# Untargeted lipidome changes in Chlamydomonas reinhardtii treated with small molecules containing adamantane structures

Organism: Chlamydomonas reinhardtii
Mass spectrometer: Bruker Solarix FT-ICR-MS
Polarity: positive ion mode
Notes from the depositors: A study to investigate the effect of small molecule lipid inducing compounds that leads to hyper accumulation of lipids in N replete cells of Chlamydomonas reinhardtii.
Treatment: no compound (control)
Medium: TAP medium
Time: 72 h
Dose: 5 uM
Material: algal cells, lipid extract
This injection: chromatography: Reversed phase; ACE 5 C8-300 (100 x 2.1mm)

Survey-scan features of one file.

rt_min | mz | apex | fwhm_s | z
0.30 | 646.798 | 2.1e6 | 5 | -
0.38 | 1944.670 | 2.9e6 | 23 | -
0.39 | 1936.274 | 6.1e6 | 25 | -
0.43 | 647.385 | 2.4e6 | 3 | -
0.43 | 647.849 | 2.0e6 | 3 | -
0.48 | 1923.809 | 2.9e6 | 25 | -
0.55 | 1940.483 | 4.5e6 | 7 | -
0.57 | 1923.785 | 3.0e6 | 7 | -
0.60 | 1932.114 | 5.3e6 | 7 | -
0.63 | 1944.692 | 2.8e6 | 7 | -
0.68 | 647.866 | 2.0e6 | 5 | -
0.73 | 646.833 | 2.1e6 | 4 | -
0.74 | 1932.086 | 5.6e6 | 30 | -
0.82 | 647.397 | 2.6e6 | 3 | -
0.82 | 647.866 | 2.0e6 | 5 | -
0.83 | 1923.793 | 2.8e6 | 30 | -
0.88 | 1940.453 | 4.7e6 | 30 | -
0.93 | 647.252 | 2.4e6 | 10 | -
0.94 | 647.722 | 1.9e6 | 8 | -
1.03 | 648.003 | 2.3e6 | 5 | -
1.15 | 647.561 | 2.6e6 | 6 | -
1.27 | 1923.813 | 2.9e6 | 10 | -
1.30 | 1940.465 | 4.7e6 | 14 | -
1.30 | 1927.952 | 4.3e6 | 8 | -
1.34 | 647.456 | 2.5e6 | 13 | -
1.34 | 646.988 | 2.0e6 | 13 | -
1.39 | 1936.273 | 5.9e6 | 14 | -
1.49 | 1940.485 | 4.5e6 | 5 | -
1.49 | 647.632 | 2.2e6 | 9 | -
1.50 | 1923.815 | 2.9e6 | 9 | -
1.56 | 1923.774 | 3.0e6 | 7 | -
1.59 | 647.705 | 2.7e6 | 3 | -
1.62 | 648.144 | 2.1e6 | 9 | -
1.64 | 647.676 | 2.6e6 | 3 | -
1.66 | 1940.481 | 4.6e6 | 9 | -
1.66 | 1923.818 | 3.1e6 | 14 | -
1.71 | 1932.112 | 5.4e6 | 20 | -
1.74 | 1927.956 | 4.2e6 | 20 | -
1.80 | 647.624 | 2.6e6 | 4 | -
1.80 | 647.156 | 2.1e6 | 3 | -
1.84 | 647.590 | 2.6e6 | 5 | -
1.87 | 1944.624 | 2.9e6 | 7 | -
1.87 | 647.524 | 2.8e6 | 9 | -
1.91 | 647.564 | 2.1e6 | 2 | -
2.00 | 647.470 | 2.2e6 | 2 | -
2.02 | 647.036 | 2.2e6 | 8 | -
2.08 | 1944.674 | 3.1e6 | 57 | -
2.08 | 647.958 | 2.2e6 | 4 | -
2.08 | 647.020 | 2.1e6 | 5 | -
2.13 | 1923.783 | 2.9e6 | 25 | -
2.25 | 1944.686 | 3.0e6 | 15 | -
2.31 | 1940.475 | 4.6e6 | 15 | -
2.32 | 1923.816 | 3.0e6 | 15 | -
2.41 | 1932.088 | 5.3e6 | 3 | -
2.46 | 647.468 | 2.5e6 | 3 | -
2.53 | 1927.951 | 4.2e6 | 50 | -
2.56 | 647.594 | 2.7e6 | 3 | -
2.58 | 648.000 | 1.9e6 | 7 | -
2.63 | 647.475 | 2.4e6 | 4 | -
2.64 | 1923.809 | 3.0e6 | 24 | -
2.68 | 1932.102 | 5.4e6 | 25 | -
2.78 | 1936.276 | 6.1e6 | 25 | -
2.85 | 1944.676 | 3.0e6 | 30 | -
2.86 | 1940.458 | 4.7e6 | 61 | -
2.86 | 1923.820 | 3.0e6 | 7 | -
2.86 | 1944.696 | 3.0e6 | 7 | -
2.90 | 1932.074 | 5.5e6 | 36 | -
3.05 | 647.365 | 2.6e6 | 7 | -
3.06 | 647.307 | 2.3e6 | 13 | -
3.07 | 1944.673 | 3.0e6 | 11 | -
3.15 | 1927.920 | 4.2e6 | 31 | -
3.30 | 647.403 | 2.2e6 | 3 | -
3.33 | 647.304 | 2.6e6 | 5 | -
3.33 | 647.774 | 2.2e6 | 5 | -
3.33 | 646.840 | 2.0e6 | 6 | -
3.34 | 647.321 | 2.5e6 | 3 | -
3.43 | 647.308 | 2.0e6 | 3 | -
3.48 | 646.823 | 1.9e6 | 3 | -
3.50 | 1927.953 | 4.2e6 | 11 | -
3.50 | 1944.685 | 2.9e6 | 11 | -
3.52 | 1932.109 | 5.4e6 | 11 | -
3.56 | 1940.476 | 4.7e6 | 11 | -
3.56 | 647.732 | 2.0e6 | 13 | -
3.60 | 1936.283 | 5.9e6 | 11 | -
3.69 | 646.794 | 1.9e6 | 8 | -
3.72 | 1944.702 | 2.9e6 | 5 | -
3.72 | 647.375 | 2.0e6 | 6 | -
3.78 | 1940.487 | 4.8e6 | 30 | -
3.78 | 1923.829 | 2.9e6 | 30 | -
3.81 | 647.508 | 2.8e6 | 5 | -
3.82 | 647.469 | 2.5e6 | 5 | -
3.88 | 1944.680 | 3.0e6 | 3 | -
4.05 | 647.571 | 2.7e6 | 5 | -
4.11 | 1932.123 | 5.5e6 | 30 | -
4.13 | 647.384 | 2.3e6 | 5 | -
4.17 | 647.331 | 2.9e6 | 9 | -
4.21 | 1936.320 | 6.1e6 | 10 | -
4.21 | 1932.146 | 5.5e6 | 10 | -
4.23 | 647.257 | 2.6e6 | 3 | -
4.26 | 1928.024 | 4.3e6 | 5 | -
4.26 | 1923.886 | 2.9e6 | 5 | -
4.27 | 1940.512 | 4.8e6 | 10 | -
4.27 | 1927.990 | 4.4e6 | 10 | -
4.27 | 1923.851 | 3.1e6 | 10 | -
4.42 | 1923.889 | 2.8e6 | 7 | -
4.42 | 647.255 | 2.2e6 | 8 | -
4.43 | 1932.187 | 5.4e6 | 6 | -
4.49 | 1932.171 | 5.5e6 | 11 | -
4.50 | 646.806 | 2.2e6 | 5 | -
4.54 | 646.875 | 2.0e6 | 3 | -
4.56 | 1923.882 | 2.7e6 | 7 | -
4.58 | 1940.538 | 4.6e6 | 11 | -
4.61 | 1928.021 | 4.3e6 | 17 | -
4.70 | 1936.328 | 6.0e6 | 8 | -
4.71 | 1927.998 | 4.3e6 | 8 | -
4.74 | 1944.739 | 2.8e6 | 5 | -
4.84 | 1940.562 | 4.5e6 | 7 | -
4.87 | 1923.904 | 2.8e6 | 7 | -
4.88 | 1928.024 | 4.2e6 | 17 | -
4.90 | 1936.370 | 5.9e6 | 7 | -
4.95 | 647.712 | 2.1e6 | 4 | -
5.00 | 646.804 | 1.9e6 | 3 | -
5.03 | 1932.179 | 5.4e6 | 17 | -
5.05 | 1944.753 | 2.9e6 | 15 | -
5.05 | 647.308 | 2.1e6 | 4 | -
5.07 | 646.818 | 2.1e6 | 5 | -
5.12 | 647.276 | 2.5e6 | 5 | -
5.18 | 1923.837 | 3.0e6 | 35 | -
5.18 | 647.225 | 2.0e6 | 2 | -
5.21 | 647.135 | 2.1e6 | 5 | -
5.44 | 1936.303 | 6.1e6 | 35 | -
5.49 | 647.229 | 2.6e6 | 6 | -
5.66 | 647.351 | 2.6e6 | 5 | -
5.66 | 646.885 | 2.1e6 | 4 | -
5.75 | 1936.306 | 6.1e6 | 7 | -
5.80 | 647.337 | 2.1e6 | 6 | -
5.81 | 1923.829 | 2.9e6 | 11 | -
5.83 | 647.755 | 2.1e6 | 7 | -
5.85 | 646.845 | 2.1e6 | 5 | -
5.94 | 647.254 | 2.1e6 | 3 | -
5.95 | 1932.094 | 5.4e6 | 11 | -
6.00 | 647.356 | 1.9e6 | 5 | -
6.02 | 1932.069 | 5.4e6 | 6 | -
6.04 | 647.294 | 2.6e6 | 4 | -
6.16 | 1927.922 | 4.3e6 | 13 | -
6.19 | 1936.301 | 5.9e6 | 7 | -
6.19 | 1932.127 | 5.5e6 | 7 | -
6.21 | 647.405 | 2.2e6 | 4 | -
6.23 | 1944.702 | 3.0e6 | 7 | -
6.27 | 1927.971 | 4.2e6 | 7 | -
6.33 | 1923.787 | 2.9e6 | 7 | -
6.35 | 647.477 | 2.5e6 | 3 | -
6.37 | 1936.254 | 6.0e6 | 7 | -
6.38 | 1944.655 | 2.9e6 | 7 | -
6.42 | 1927.925 | 4.1e6 | 7 | -
6.43 | 1932.081 | 5.3e6 | 7 | -
6.46 | 1936.224 | 6.1e6 | 7 | -
6.46 | 1940.413 | 4.7e6 | 7 | -
6.56 | 1923.762 | 3.0e6 | 34 | -
6.57 | 648.073 | 2.0e6 | 3 | -
6.58 | 1936.236 | 5.9e6 | 21 | -
6.58 | 1923.786 | 2.9e6 | 5 | -
6.72 | 1932.028 | 5.4e6 | 7 | -
6.76 | 1940.422 | 4.6e6 | 11 | -
6.76 | 647.151 | 2.1e6 | 9 | -
6.77 | 1932.060 | 5.4e6 | 11 | -
6.81 | 647.640 | 2.3e6 | 5 | -
6.81 | 648.108 | 1.9e6 | 5 | -
6.82 | 647.691 | 2.7e6 | 3 | -
6.87 | 1936.212 | 6.0e6 | 25 | -
6.87 | 1932.039 | 5.4e6 | 25 | -
6.89 | 1940.402 | 4.7e6 | 25 | -
6.95 | 647.164 | 1.9e6 | 4 | -
6.97 | 1932.006 | 5.5e6 | 7 | -
6.97 | 1927.854 | 4.2e6 | 7 | -
7.01 | 1940.368 | 4.6e6 | 7 | -
7.04 | 647.616 | 2.7e6 | 7 | -
7.04 | 648.085 | 2.2e6 | 7 | -
7.04 | 647.148 | 2.1e6 | 7 | -
7.14 | 1927.885 | 4.2e6 | 11 | -
7.16 | 647.785 | 2.4e6 | 9 | -
7.20 | 1944.622 | 3.0e6 | 49 | -
7.28 | 1936.164 | 6.1e6 | 3 | -
7.29 | 648.207 | 2.0e6 | 10 | -
7.32 | 1940.382 | 4.5e6 | 3 | -
7.33 | 1923.720 | 3.0e6 | 3 | -
7.34 | 1927.885 | 4.2e6 | 16 | -
7.36 | 647.717 | 2.0e6 | 9 | 2
7.40 | 647.684 | 2.1e6 | 5 | -
7.42 | 1944.615 | 2.8e6 | 11 | -
7.43 | 1932.043 | 5.4e6 | 13 | -
7.47 | 1940.407 | 4.7e6 | 13 | -
7.56 | 1944.585 | 2.8e6 | 7 | -
7.68 | 1944.605 | 2.9e6 | 11 | -
7.68 | 647.889 | 2.2e6 | 3 | -
7.71 | 1927.876 | 4.2e6 | 10 | -
7.76 | 1936.202 | 5.9e6 | 11 | -
7.79 | 1932.032 | 5.4e6 | 11 | -
7.83 | 1944.646 | 3.0e6 | 13 | -
7.94 | 1936.248 | 6.0e6 | 9 | -
